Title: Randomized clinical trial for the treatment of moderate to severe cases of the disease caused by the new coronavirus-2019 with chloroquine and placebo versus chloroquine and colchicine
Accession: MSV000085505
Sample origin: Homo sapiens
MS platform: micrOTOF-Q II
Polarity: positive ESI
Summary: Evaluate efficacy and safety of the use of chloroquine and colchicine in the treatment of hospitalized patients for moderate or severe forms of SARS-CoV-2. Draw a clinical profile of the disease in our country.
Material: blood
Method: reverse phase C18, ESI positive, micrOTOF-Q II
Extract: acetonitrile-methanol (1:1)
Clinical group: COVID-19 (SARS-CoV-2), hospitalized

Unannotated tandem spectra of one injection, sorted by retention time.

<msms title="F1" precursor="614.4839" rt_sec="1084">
<ms2>
  <ion moz="118.089" I="0.098"/>
  <ion moz="133.090" I="0.106"/>
  <ion moz="322.008" I="0.088"/>
  <ion moz="327.196" I="0.076"/>
  <ion moz="335.086" I="0.106"/>
  <ion moz="336.713" I="0.091"/>
  <ion moz="337.269" I="0.224"/>
  <ion moz="371.217" I="0.093"/>
  <ion moz="415.253" I="1.000"/>
  <ion moz="416.268" I="0.068"/>
  <ion moz="417.245" I="0.121"/>
  <ion moz="472.352" I="0.053"/>
  <ion moz="484.770" I="0.073"/>
  <ion moz="496.095" I="0.055"/>
  <ion moz="502.086" I="0.083"/>
  <ion moz="558.238" I="0.098"/>
  <ion moz="571.859" I="0.081"/>
  <ion moz="579.223" I="0.065"/>
  <ion moz="580.509" I="0.053"/>
  <ion moz="580.813" I="0.058"/>
  <ion moz="583.319" I="0.060"/>
  <ion moz="597.448" I="0.179"/>
</ms2>
</msms>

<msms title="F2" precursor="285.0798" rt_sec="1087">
<ms2>
  <ion moz="116.007" I="0.037"/>
  <ion moz="117.053" I="0.046"/>
  <ion moz="119.064" I="0.040"/>
  <ion moz="143.066" I="0.049"/>
  <ion moz="151.011" I="0.041"/>
  <ion moz="154.039" I="0.040"/>
  <ion moz="160.050" I="0.016"/>
  <ion moz="165.164" I="0.054"/>
  <ion moz="180.083" I="0.038"/>
  <ion moz="241.037" I="0.024"/>
  <ion moz="257.015" I="0.016"/>
  <ion moz="285.076" I="1.000"/>
</ms2>
</msms>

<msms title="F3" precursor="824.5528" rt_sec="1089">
<ms2>
  <ion moz="207.898" I="0.529"/>
  <ion moz="309.015" I="0.482"/>
  <ion moz="363.987" I="0.541"/>
  <ion moz="390.215" I="0.494"/>
  <ion moz="400.049" I="0.318"/>
  <ion moz="408.224" I="0.400"/>
  <ion moz="484.052" I="0.529"/>
  <ion moz="524.290" I="0.412"/>
  <ion moz="532.503" I="0.447"/>
  <ion moz="568.212" I="0.471"/>
  <ion moz="651.402" I="0.482"/>
  <ion moz="687.193" I="0.329"/>
  <ion moz="697.491" I="0.329"/>
  <ion moz="701.462" I="0.341"/>
  <ion moz="743.405" I="0.282"/>
  <ion moz="766.464" I="0.635"/>
  <ion moz="767.528" I="0.259"/>
  <ion moz="782.283" I="0.329"/>
  <ion moz="786.798" I="0.282"/>
  <ion moz="808.320" I="0.412"/>
  <ion moz="820.979" I="0.259"/>
  <ion moz="824.563" I="1.000"/>
</ms2>
</msms>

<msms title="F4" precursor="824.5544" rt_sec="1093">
<ms2>
  <ion moz="98.980" I="0.245"/>
  <ion moz="184.076" I="0.336"/>
  <ion moz="255.133" I="0.245"/>
  <ion moz="291.010" I="0.175"/>
  <ion moz="380.913" I="0.259"/>
  <ion moz="427.330" I="0.259"/>
  <ion moz="445.396" I="0.287"/>
  <ion moz="449.280" I="0.182"/>
  <ion moz="502.342" I="0.294"/>
  <ion moz="507.372" I="0.336"/>
  <ion moz="533.256" I="0.189"/>
  <ion moz="549.499" I="0.231"/>
  <ion moz="549.708" I="0.322"/>
  <ion moz="558.429" I="0.266"/>
  <ion moz="605.536" I="0.280"/>
  <ion moz="645.998" I="0.217"/>
  <ion moz="766.465" I="0.406"/>
  <ion moz="767.587" I="0.273"/>
  <ion moz="768.553" I="0.273"/>
  <ion moz="776.377" I="0.196"/>
  <ion moz="808.581" I="0.280"/>
  <ion moz="824.552" I="1.000"/>
</ms2>
</msms>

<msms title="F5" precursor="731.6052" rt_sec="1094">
<ms2>
  <ion moz="104.088" I="0.045"/>
  <ion moz="107.084" I="0.058"/>
  <ion moz="124.991" I="0.078"/>
  <ion moz="146.983" I="0.051"/>
  <ion moz="184.066" I="0.048"/>
  <ion moz="251.280" I="0.043"/>
  <ion moz="304.923" I="0.047"/>
  <ion moz="336.322" I="0.069"/>
  <ion moz="340.297" I="0.048"/>
  <ion moz="390.316" I="0.043"/>
  <ion moz="391.269" I="0.046"/>
  <ion moz="396.069" I="0.046"/>
  <ion moz="413.269" I="0.045"/>
  <ion moz="414.106" I="0.051"/>
  <ion moz="419.084" I="0.051"/>
  <ion moz="453.345" I="0.049"/>
  <ion moz="455.331" I="0.043"/>
  <ion moz="591.538" I="0.164"/>
  <ion moz="667.379" I="0.053"/>
  <ion moz="684.390" I="0.049"/>
  <ion moz="714.561" I="0.069"/>
  <ion moz="731.602" I="1.000"/>
</ms2>
</msms>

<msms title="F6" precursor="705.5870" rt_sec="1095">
<ms2>
  <ion moz="105.114" I="0.087"/>
  <ion moz="124.997" I="0.101"/>
  <ion moz="184.076" I="0.268"/>
  <ion moz="243.158" I="0.096"/>
  <ion moz="277.973" I="0.104"/>
  <ion moz="325.042" I="0.106"/>
  <ion moz="339.288" I="0.123"/>
  <ion moz="364.261" I="0.077"/>
  <ion moz="444.126" I="0.080"/>
  <ion moz="503.307" I="0.246"/>
  <ion moz="507.116" I="0.087"/>
  <ion moz="512.413" I="0.111"/>
  <ion moz="519.396" I="0.101"/>
  <ion moz="592.294" I="0.072"/>
  <ion moz="610.963" I="0.082"/>
  <ion moz="630.511" I="0.077"/>
  <ion moz="633.382" I="0.133"/>
  <ion moz="644.084" I="0.082"/>
  <ion moz="661.444" I="0.087"/>
  <ion moz="702.515" I="0.210"/>
  <ion moz="703.547" I="0.535"/>
  <ion moz="705.593" I="1.000"/>
</ms2>
</msms>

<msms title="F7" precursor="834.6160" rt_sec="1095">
<ms2>
  <ion moz="111.014" I="0.244"/>
  <ion moz="283.026" I="0.268"/>
  <ion moz="322.001" I="0.323"/>
  <ion moz="331.146" I="0.354"/>
  <ion moz="359.866" I="0.299"/>
  <ion moz="386.848" I="0.291"/>
  <ion moz="502.326" I="0.236"/>
  <ion moz="502.428" I="0.252"/>
  <ion moz="522.957" I="0.283"/>
  <ion moz="575.509" I="0.236"/>
  <ion moz="576.543" I="0.260"/>
  <ion moz="631.539" I="0.268"/>
  <ion moz="635.389" I="0.228"/>
  <ion moz="651.541" I="0.346"/>
  <ion moz="652.607" I="0.590"/>
  <ion moz="653.608" I="0.370"/>
  <ion moz="719.645" I="0.228"/>
  <ion moz="779.578" I="0.291"/>
  <ion moz="786.591" I="0.228"/>
  <ion moz="801.532" I="0.260"/>
  <ion moz="807.772" I="0.260"/>
  <ion moz="834.607" I="1.000"/>
</ms2>
</msms>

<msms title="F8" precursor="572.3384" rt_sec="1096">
<ms2>
  <ion moz="98.980" I="0.197"/>
  <ion moz="104.108" I="0.226"/>
  <ion moz="124.992" I="0.092"/>
  <ion moz="271.162" I="0.121"/>
  <ion moz="303.883" I="0.105"/>
  <ion moz="316.297" I="0.113"/>
  <ion moz="356.342" I="0.097"/>
  <ion moz="365.991" I="0.100"/>
  <ion moz="371.230" I="0.162"/>
  <ion moz="416.316" I="0.148"/>
  <ion moz="433.816" I="0.100"/>
  <ion moz="434.977" I="0.097"/>
  <ion moz="442.959" I="0.129"/>
  <ion moz="506.360" I="0.191"/>
  <ion moz="527.055" I="0.108"/>
  <ion moz="532.115" I="0.105"/>
  <ion moz="541.247" I="0.084"/>
  <ion moz="553.399" I="0.181"/>
  <ion moz="554.341" I="0.148"/>
  <ion moz="554.461" I="0.094"/>
  <ion moz="569.408" I="0.089"/>
  <ion moz="572.338" I="1.000"/>
</ms2>
</msms>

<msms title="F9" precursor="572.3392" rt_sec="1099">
<ms2>
  <ion moz="95.077" I="0.266"/>
  <ion moz="125.001" I="1.000"/>
  <ion moz="279.237" I="0.374"/>
  <ion moz="283.171" I="0.241"/>
  <ion moz="291.129" I="0.228"/>
  <ion moz="358.057" I="0.323"/>
  <ion moz="371.218" I="0.658"/>
  <ion moz="372.215" I="0.234"/>
  <ion moz="374.025" I="0.253"/>
  <ion moz="385.198" I="0.228"/>
  <ion moz="387.304" I="0.304"/>
  <ion moz="392.891" I="0.259"/>
  <ion moz="403.280" I="0.304"/>
  <ion moz="413.252" I="0.272"/>
  <ion moz="416.301" I="0.222"/>
  <ion moz="425.944" I="0.241"/>
  <ion moz="433.309" I="0.266"/>
  <ion moz="440.864" I="0.278"/>
  <ion moz="460.868" I="0.399"/>
  <ion moz="489.838" I="0.266"/>
  <ion moz="501.001" I="0.241"/>
  <ion moz="555.395" I="0.228"/>
</ms2>
</msms>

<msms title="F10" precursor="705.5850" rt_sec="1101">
<ms2>
  <ion moz="104.099" I="0.177"/>
  <ion moz="125.004" I="0.206"/>
  <ion moz="125.097" I="0.106"/>
  <ion moz="184.070" I="0.191"/>
  <ion moz="416.265" I="0.097"/>
  <ion moz="432.217" I="0.111"/>
  <ion moz="449.327" I="0.097"/>
  <ion moz="460.876" I="0.111"/>
  <ion moz="504.296" I="0.103"/>
  <ion moz="523.508" I="0.086"/>
  <ion moz="561.507" I="0.083"/>
  <ion moz="563.584" I="0.120"/>
  <ion moz="592.195" I="0.117"/>
  <ion moz="633.296" I="0.103"/>
  <ion moz="661.268" I="0.106"/>
  <ion moz="663.757" I="0.120"/>
  <ion moz="676.004" I="0.109"/>
  <ion moz="681.666" I="0.083"/>
  <ion moz="685.528" I="0.083"/>
  <ion moz="702.534" I="0.189"/>
  <ion moz="703.568" I="0.591"/>
  <ion moz="705.580" I="1.000"/>
</ms2>
</msms>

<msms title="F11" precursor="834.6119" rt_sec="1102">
<ms2>
  <ion moz="239.214" I="0.278"/>
  <ion moz="295.998" I="0.565"/>
  <ion moz="394.014" I="0.296"/>
  <ion moz="479.355" I="0.343"/>
  <ion moz="502.489" I="0.454"/>
  <ion moz="504.334" I="0.389"/>
  <ion moz="525.456" I="0.269"/>
  <ion moz="575.487" I="0.750"/>
  <ion moz="575.603" I="0.463"/>
  <ion moz="575.739" I="0.259"/>
  <ion moz="576.499" I="0.231"/>
  <ion moz="651.553" I="0.621"/>
  <ion moz="653.546" I="0.343"/>
  <ion moz="692.303" I="0.454"/>
  <ion moz="696.417" I="0.222"/>
  <ion moz="775.566" I="0.222"/>
  <ion moz="776.871" I="0.269"/>
  <ion moz="777.537" I="0.250"/>
  <ion moz="792.542" I="0.352"/>
  <ion moz="794.589" I="0.324"/>
  <ion moz="808.579" I="0.343"/>
  <ion moz="834.615" I="1.000"/>
</ms2>
</msms>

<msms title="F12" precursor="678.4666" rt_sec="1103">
<ms2>
  <ion moz="98.989" I="0.027"/>
  <ion moz="124.993" I="0.028"/>
  <ion moz="184.068" I="0.040"/>
  <ion moz="332.162" I="0.017"/>
  <ion moz="387.145" I="0.014"/>
  <ion moz="394.208" I="0.012"/>
  <ion moz="438.206" I="0.014"/>
  <ion moz="499.136" I="0.015"/>
  <ion moz="504.953" I="0.016"/>
  <ion moz="525.169" I="0.029"/>
  <ion moz="533.759" I="0.028"/>
  <ion moz="535.547" I="0.010"/>
  <ion moz="536.271" I="0.010"/>
  <ion moz="538.112" I="0.016"/>
  <ion moz="544.925" I="0.022"/>
  <ion moz="622.114" I="0.021"/>
  <ion moz="659.332" I="0.012"/>
  <ion moz="674.124" I="0.013"/>
  <ion moz="675.442" I="0.026"/>
  <ion moz="676.450" I="0.298"/>
  <ion moz="676.805" I="0.014"/>
  <ion moz="678.469" I="1.000"/>
</ms2>
</msms>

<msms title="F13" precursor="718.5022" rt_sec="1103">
<ms2>
  <ion moz="95.046" I="0.016"/>
  <ion moz="110.065" I="0.020"/>
  <ion moz="124.993" I="0.038"/>
  <ion moz="184.065" I="0.018"/>
  <ion moz="325.996" I="0.026"/>
  <ion moz="385.817" I="0.016"/>
  <ion moz="443.170" I="0.018"/>
  <ion moz="495.399" I="0.017"/>
  <ion moz="505.426" I="0.015"/>
  <ion moz="511.959" I="0.015"/>
  <ion moz="525.391" I="0.016"/>
  <ion moz="544.854" I="0.020"/>
  <ion moz="577.484" I="0.015"/>
  <ion moz="578.506" I="0.030"/>
  <ion moz="591.976" I="0.025"/>
  <ion moz="593.230" I="0.018"/>
  <ion moz="600.130" I="0.015"/>
  <ion moz="639.331" I="0.018"/>
  <ion moz="715.120" I="0.020"/>
  <ion moz="715.455" I="0.016"/>
  <ion moz="716.483" I="0.255"/>
  <ion moz="718.498" I="1.000"/>
</ms2>
</msms>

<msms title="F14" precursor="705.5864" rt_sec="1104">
<ms2>
  <ion moz="98.985" I="0.177"/>
  <ion moz="101.048" I="0.151"/>
  <ion moz="108.049" I="0.125"/>
  <ion moz="125.037" I="0.191"/>
  <ion moz="184.070" I="0.129"/>
  <ion moz="305.273" I="0.188"/>
  <ion moz="313.264" I="0.232"/>
  <ion moz="339.293" I="0.287"/>
  <ion moz="340.301" I="0.202"/>
  <ion moz="340.935" I="0.239"/>
  <ion moz="341.298" I="0.132"/>
  <ion moz="366.238" I="0.121"/>
  <ion moz="384.201" I="0.147"/>
  <ion moz="396.773" I="0.165"/>
  <ion moz="503.312" I="0.210"/>
  <ion moz="584.187" I="0.125"/>
  <ion moz="592.966" I="0.147"/>
  <ion moz="646.329" I="0.136"/>
  <ion moz="684.498" I="0.158"/>
  <ion moz="702.454" I="0.228"/>
  <ion moz="703.554" I="0.522"/>
  <ion moz="705.587" I="1.000"/>
</ms2>
</msms>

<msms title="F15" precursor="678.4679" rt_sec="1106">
<ms2>
  <ion moz="98.975" I="0.042"/>
  <ion moz="117.080" I="0.018"/>
  <ion moz="125.001" I="0.064"/>
  <ion moz="143.006" I="0.027"/>
  <ion moz="287.092" I="0.029"/>
  <ion moz="287.201" I="0.024"/>
  <ion moz="324.064" I="0.022"/>
  <ion moz="335.361" I="0.017"/>
  <ion moz="345.993" I="0.022"/>
  <ion moz="350.418" I="0.022"/>
  <ion moz="466.290" I="0.020"/>
  <ion moz="522.522" I="0.019"/>
  <ion moz="544.907" I="0.018"/>
  <ion moz="564.289" I="0.025"/>
  <ion moz="592.436" I="0.019"/>
  <ion moz="599.961" I="0.019"/>
  <ion moz="632.063" I="0.023"/>
  <ion moz="654.988" I="0.026"/>
  <ion moz="673.242" I="0.020"/>
  <ion moz="675.424" I="0.054"/>
  <ion moz="676.449" I="0.424"/>
  <ion moz="678.467" I="1.000"/>
</ms2>
</msms>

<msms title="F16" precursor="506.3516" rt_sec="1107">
<ms2>
  <ion moz="121.080" I="0.078"/>
  <ion moz="221.054" I="0.163"/>
  <ion moz="308.274" I="0.196"/>
  <ion moz="363.319" I="0.229"/>
  <ion moz="365.264" I="0.712"/>
  <ion moz="366.264" I="0.327"/>
  <ion moz="367.281" I="1.000"/>
  <ion moz="367.374" I="0.294"/>
  <ion moz="368.083" I="0.046"/>
  <ion moz="368.277" I="0.516"/>
  <ion moz="396.105" I="0.248"/>
  <ion moz="400.664" I="0.091"/>
  <ion moz="425.982" I="0.091"/>
  <ion moz="427.989" I="0.137"/>
  <ion moz="437.167" I="0.274"/>
  <ion moz="440.913" I="0.255"/>
  <ion moz="460.175" I="0.170"/>
  <ion moz="487.790" I="0.091"/>
</ms2>
</msms>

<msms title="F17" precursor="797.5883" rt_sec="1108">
<ms2>
  <ion moz="62.020" I="0.263"/>
  <ion moz="110.102" I="0.222"/>
  <ion moz="363.976" I="0.135"/>
  <ion moz="478.346" I="0.228"/>
  <ion moz="496.276" I="0.193"/>
  <ion moz="502.319" I="0.485"/>
  <ion moz="523.239" I="0.246"/>
  <ion moz="526.837" I="0.187"/>
  <ion moz="547.430" I="0.135"/>
  <ion moz="605.904" I="0.216"/>
  <ion moz="613.508" I="0.193"/>
  <ion moz="613.607" I="0.152"/>
  <ion moz="638.203" I="0.146"/>
  <ion moz="639.933" I="0.175"/>
  <ion moz="664.313" I="0.193"/>
  <ion moz="696.383" I="0.152"/>
  <ion moz="700.624" I="0.140"/>
  <ion moz="754.514" I="0.175"/>
  <ion moz="764.446" I="0.146"/>
  <ion moz="786.592" I="0.702"/>
  <ion moz="787.602" I="0.719"/>
  <ion moz="797.577" I="1.000"/>
</ms2>
</msms>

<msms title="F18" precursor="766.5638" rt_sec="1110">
<ms2>
  <ion moz="91.071" I="0.037"/>
  <ion moz="125.000" I="0.090"/>
  <ion moz="184.072" I="0.062"/>
  <ion moz="285.096" I="0.036"/>
  <ion moz="323.933" I="0.036"/>
  <ion moz="328.216" I="0.044"/>
  <ion moz="338.001" I="0.033"/>
  <ion moz="440.882" I="0.036"/>
  <ion moz="485.312" I="0.048"/>
  <ion moz="605.243" I="0.032"/>
  <ion moz="625.457" I="0.077"/>
  <ion moz="625.945" I="0.039"/>
  <ion moz="627.563" I="0.037"/>
  <ion moz="628.517" I="0.084"/>
  <ion moz="629.537" I="0.059"/>
  <ion moz="630.490" I="0.044"/>
  <ion moz="655.420" I="0.039"/>
  <ion moz="673.455" I="0.046"/>
  <ion moz="749.486" I="0.035"/>
  <ion moz="763.567" I="0.033"/>
  <ion moz="764.487" I="0.043"/>
  <ion moz="766.565" I="1.000"/>
</ms2>
</msms>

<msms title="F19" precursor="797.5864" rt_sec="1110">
<ms2>
  <ion moz="109.104" I="0.307"/>
  <ion moz="184.069" I="0.153"/>
  <ion moz="342.170" I="0.170"/>
  <ion moz="465.198" I="0.284"/>
  <ion moz="476.197" I="0.227"/>
  <ion moz="490.260" I="0.188"/>
  <ion moz="496.952" I="0.182"/>
  <ion moz="500.274" I="0.227"/>
  <ion moz="502.332" I="0.375"/>
  <ion moz="522.221" I="0.165"/>
  <ion moz="528.307" I="0.159"/>
  <ion moz="641.457" I="0.239"/>
  <ion moz="657.542" I="0.182"/>
  <ion moz="731.214" I="0.153"/>
  <ion moz="750.490" I="0.205"/>
  <ion moz="751.654" I="0.199"/>
  <ion moz="766.802" I="0.239"/>
  <ion moz="786.591" I="0.506"/>
  <ion moz="787.640" I="0.369"/>
  <ion moz="788.640" I="0.312"/>
  <ion moz="789.599" I="0.210"/>
  <ion moz="797.584" I="1.000"/>
</ms2>
</msms>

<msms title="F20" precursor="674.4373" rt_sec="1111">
<ms2>
  <ion moz="81.924" I="0.055"/>
  <ion moz="124.995" I="0.477"/>
  <ion moz="184.079" I="0.069"/>
  <ion moz="295.219" I="0.059"/>
  <ion moz="335.129" I="0.065"/>
  <ion moz="348.916" I="0.073"/>
  <ion moz="374.070" I="0.055"/>
  <ion moz="387.796" I="0.077"/>
  <ion moz="459.275" I="0.055"/>
  <ion moz="484.245" I="0.061"/>
  <ion moz="499.321" I="0.071"/>
  <ion moz="501.198" I="0.055"/>
  <ion moz="507.136" I="0.069"/>
  <ion moz="531.439" I="0.097"/>
  <ion moz="535.429" I="0.075"/>
  <ion moz="541.977" I="0.071"/>
  <ion moz="589.067" I="0.069"/>
  <ion moz="614.356" I="0.067"/>
  <ion moz="637.006" I="0.055"/>
  <ion moz="645.924" I="0.099"/>
  <ion moz="672.459" I="0.115"/>
  <ion moz="674.434" I="1.000"/>
</ms2>
</msms>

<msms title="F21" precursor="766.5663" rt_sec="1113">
<ms2>
  <ion moz="93.062" I="0.044"/>
  <ion moz="124.993" I="0.092"/>
  <ion moz="184.070" I="0.052"/>
  <ion moz="337.284" I="0.038"/>
  <ion moz="342.857" I="0.036"/>
  <ion moz="352.052" I="0.043"/>
  <ion moz="388.273" I="0.053"/>
  <ion moz="446.085" I="0.071"/>
  <ion moz="462.924" I="0.056"/>
  <ion moz="481.355" I="0.047"/>
  <ion moz="526.324" I="0.036"/>
  <ion moz="595.127" I="0.044"/>
  <ion moz="625.518" I="0.054"/>
  <ion moz="628.535" I="0.078"/>
  <ion moz="644.680" I="0.040"/>
  <ion moz="645.206" I="0.045"/>
  <ion moz="679.829" I="0.050"/>
  <ion moz="724.812" I="0.054"/>
  <ion moz="746.506" I="0.038"/>
  <ion moz="752.553" I="0.043"/>
  <ion moz="764.552" I="0.068"/>
  <ion moz="766.564" I="1.000"/>
</ms2>
</msms>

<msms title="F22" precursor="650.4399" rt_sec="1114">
<ms2>
  <ion moz="124.992" I="0.232"/>
  <ion moz="184.080" I="0.221"/>
  <ion moz="280.976" I="0.048"/>
  <ion moz="293.082" I="0.101"/>
  <ion moz="324.278" I="0.109"/>
  <ion moz="342.300" I="0.090"/>
  <ion moz="347.049" I="0.066"/>
  <ion moz="386.942" I="0.098"/>
  <ion moz="393.347" I="0.114"/>
  <ion moz="403.276" I="0.059"/>
  <ion moz="427.207" I="0.090"/>
  <ion moz="438.279" I="0.090"/>
  <ion moz="465.361" I="0.053"/>
  <ion moz="474.978" I="0.066"/>
  <ion moz="511.411" I="0.063"/>
  <ion moz="577.668" I="0.085"/>
  <ion moz="591.922" I="0.090"/>
  <ion moz="610.320" I="0.055"/>
  <ion moz="622.137" I="0.055"/>
  <ion moz="633.222" I="0.057"/>
  <ion moz="648.439" I="0.284"/>
  <ion moz="650.442" I="1.000"/>
</ms2>
</msms>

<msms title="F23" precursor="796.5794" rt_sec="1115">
<ms2>
  <ion moz="110.115" I="0.072"/>
  <ion moz="124.994" I="0.132"/>
  <ion moz="146.979" I="0.072"/>
  <ion moz="184.110" I="0.062"/>
  <ion moz="185.076" I="0.065"/>
  <ion moz="283.008" I="0.062"/>
  <ion moz="366.189" I="0.053"/>
  <ion moz="367.175" I="0.070"/>
  <ion moz="420.722" I="0.055"/>
  <ion moz="480.084" I="0.064"/>
  <ion moz="603.527" I="0.064"/>
  <ion moz="612.194" I="0.055"/>
  <ion moz="752.537" I="0.057"/>
  <ion moz="757.534" I="0.075"/>
  <ion moz="765.068" I="0.099"/>
  <ion moz="774.419" I="0.080"/>
  <ion moz="774.718" I="0.077"/>
  <ion moz="785.643" I="0.109"/>
  <ion moz="786.592" I="0.500"/>
  <ion moz="786.803" I="0.072"/>
  <ion moz="787.614" I="0.142"/>
  <ion moz="796.576" I="1.000"/>
</ms2>
</msms>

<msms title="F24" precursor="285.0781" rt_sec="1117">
<ms2>
  <ion moz="98.997" I="0.028"/>
  <ion moz="111.109" I="0.040"/>
  <ion moz="117.057" I="0.072"/>
  <ion moz="125.017" I="0.034"/>
  <ion moz="204.759" I="0.017"/>
  <ion moz="205.083" I="0.051"/>
  <ion moz="259.076" I="0.036"/>
  <ion moz="263.232" I="0.037"/>
  <ion moz="285.076" I="1.000"/>
</ms2>
</msms>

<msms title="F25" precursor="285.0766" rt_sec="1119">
<ms2>
  <ion moz="89.031" I="0.326"/>
  <ion moz="117.053" I="0.095"/>
  <ion moz="117.983" I="0.158"/>
  <ion moz="118.060" I="0.411"/>
  <ion moz="119.074" I="0.316"/>
  <ion moz="133.092" I="0.474"/>
  <ion moz="138.013" I="0.442"/>
  <ion moz="141.037" I="0.358"/>
  <ion moz="159.089" I="0.579"/>
  <ion moz="177.019" I="0.484"/>
  <ion moz="191.060" I="0.526"/>
  <ion moz="219.096" I="0.400"/>
  <ion moz="252.871" I="0.263"/>
  <ion moz="255.058" I="0.253"/>
  <ion moz="257.079" I="1.000"/>
  <ion moz="257.965" I="0.179"/>
  <ion moz="258.084" I="0.390"/>
  <ion moz="263.890" I="0.263"/>
  <ion moz="271.072" I="0.442"/>
</ms2>
</msms>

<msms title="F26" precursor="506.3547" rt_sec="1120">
<ms2>
  <ion moz="142.994" I="0.175"/>
  <ion moz="324.150" I="0.138"/>
  <ion moz="333.180" I="0.275"/>
  <ion moz="362.330" I="0.085"/>
  <ion moz="365.265" I="0.455"/>
  <ion moz="366.264" I="0.233"/>
  <ion moz="367.285" I="1.000"/>
  <ion moz="367.749" I="0.101"/>
  <ion moz="368.295" I="0.212"/>
  <ion moz="370.923" I="0.074"/>
  <ion moz="386.838" I="0.217"/>
  <ion moz="387.972" I="0.302"/>
  <ion moz="404.136" I="0.127"/>
  <ion moz="437.876" I="0.222"/>
  <ion moz="442.181" I="0.302"/>
  <ion moz="461.867" I="0.159"/>
  <ion moz="462.180" I="0.127"/>
  <ion moz="464.194" I="0.238"/>
  <ion moz="467.190" I="0.132"/>
  <ion moz="485.196" I="0.180"/>
  <ion moz="489.064" I="0.185"/>
  <ion moz="504.269" I="0.132"/>
</ms2>
</msms>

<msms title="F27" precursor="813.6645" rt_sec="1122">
<ms2>
  <ion moz="124.996" I="0.264"/>
  <ion moz="125.989" I="0.068"/>
  <ion moz="184.073" I="0.289"/>
  <ion moz="185.094" I="0.058"/>
  <ion moz="263.228" I="0.073"/>
  <ion moz="367.872" I="0.062"/>
  <ion moz="410.241" I="0.066"/>
  <ion moz="443.255" I="0.057"/>
  <ion moz="478.355" I="0.065"/>
  <ion moz="502.335" I="0.243"/>
  <ion moz="504.365" I="0.065"/>
  <ion moz="505.348" I="0.068"/>
  <ion moz="533.604" I="0.060"/>
  <ion moz="542.523" I="0.063"/>
  <ion moz="629.543" I="0.092"/>
  <ion moz="685.662" I="0.088"/>
  <ion moz="705.356" I="0.063"/>
  <ion moz="784.575" I="0.058"/>
  <ion moz="795.682" I="0.097"/>
  <ion moz="808.563" I="0.131"/>
  <ion moz="811.570" I="0.075"/>
  <ion moz="813.659" I="1.000"/>
</ms2>
</msms>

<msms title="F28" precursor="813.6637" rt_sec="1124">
<ms2>
  <ion moz="124.996" I="0.299"/>
  <ion moz="184.068" I="0.274"/>
  <ion moz="185.073" I="0.073"/>
  <ion moz="311.289" I="0.078"/>
  <ion moz="422.249" I="0.078"/>
  <ion moz="502.323" I="0.101"/>
  <ion moz="534.530" I="0.080"/>
  <ion moz="535.764" I="0.085"/>
  <ion moz="601.011" I="0.067"/>
  <ion moz="604.518" I="0.071"/>
  <ion moz="628.541" I="0.085"/>
  <ion moz="629.555" I="0.099"/>
  <ion moz="631.498" I="0.101"/>
  <ion moz="707.339" I="0.073"/>
  <ion moz="728.630" I="0.073"/>
  <ion moz="733.979" I="0.073"/>
  <ion moz="754.524" I="0.073"/>
  <ion moz="756.543" I="0.074"/>
  <ion moz="758.576" I="0.106"/>
  <ion moz="763.260" I="0.096"/>
  <ion moz="771.530" I="0.087"/>
  <ion moz="813.655" I="1.000"/>
</ms2>
</msms>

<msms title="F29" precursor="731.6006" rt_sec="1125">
<ms2>
  <ion moz="86.092" I="0.079"/>
  <ion moz="104.100" I="0.058"/>
  <ion moz="125.007" I="0.166"/>
  <ion moz="146.990" I="0.041"/>
  <ion moz="184.072" I="0.062"/>
  <ion moz="289.236" I="0.044"/>
  <ion moz="304.088" I="0.052"/>
  <ion moz="362.266" I="0.051"/>
  <ion moz="477.174" I="0.045"/>
  <ion moz="495.059" I="0.043"/>
  <ion moz="504.317" I="0.043"/>
  <ion moz="587.147" I="0.058"/>
  <ion moz="589.542" I="0.050"/>
  <ion moz="591.504" I="0.042"/>
  <ion moz="592.515" I="0.065"/>
  <ion moz="594.337" I="0.041"/>
  <ion moz="669.389" I="0.042"/>
  <ion moz="676.387" I="0.041"/>
  <ion moz="714.421" I="0.056"/>
  <ion moz="718.472" I="0.042"/>
  <ion moz="729.504" I="0.061"/>
  <ion moz="731.604" I="1.000"/>
</ms2>
</msms>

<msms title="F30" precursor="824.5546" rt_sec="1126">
<ms2>
  <ion moz="146.979" I="0.248"/>
  <ion moz="184.077" I="0.193"/>
  <ion moz="262.251" I="0.273"/>
  <ion moz="268.004" I="0.280"/>
  <ion moz="279.113" I="0.236"/>
  <ion moz="281.261" I="0.286"/>
  <ion moz="309.136" I="0.230"/>
  <ion moz="337.379" I="0.248"/>
  <ion moz="376.204" I="0.255"/>
  <ion moz="443.262" I="0.211"/>
  <ion moz="502.319" I="0.522"/>
  <ion moz="503.347" I="0.211"/>
  <ion moz="507.371" I="0.311"/>
  <ion moz="539.329" I="0.248"/>
  <ion moz="554.977" I="0.255"/>
  <ion moz="603.523" I="0.211"/>
  <ion moz="765.495" I="0.292"/>
  <ion moz="767.492" I="0.248"/>
  <ion moz="768.603" I="0.211"/>
  <ion moz="784.590" I="0.224"/>
  <ion moz="808.559" I="0.317"/>
  <ion moz="824.564" I="1.000"/>
</ms2>
</msms>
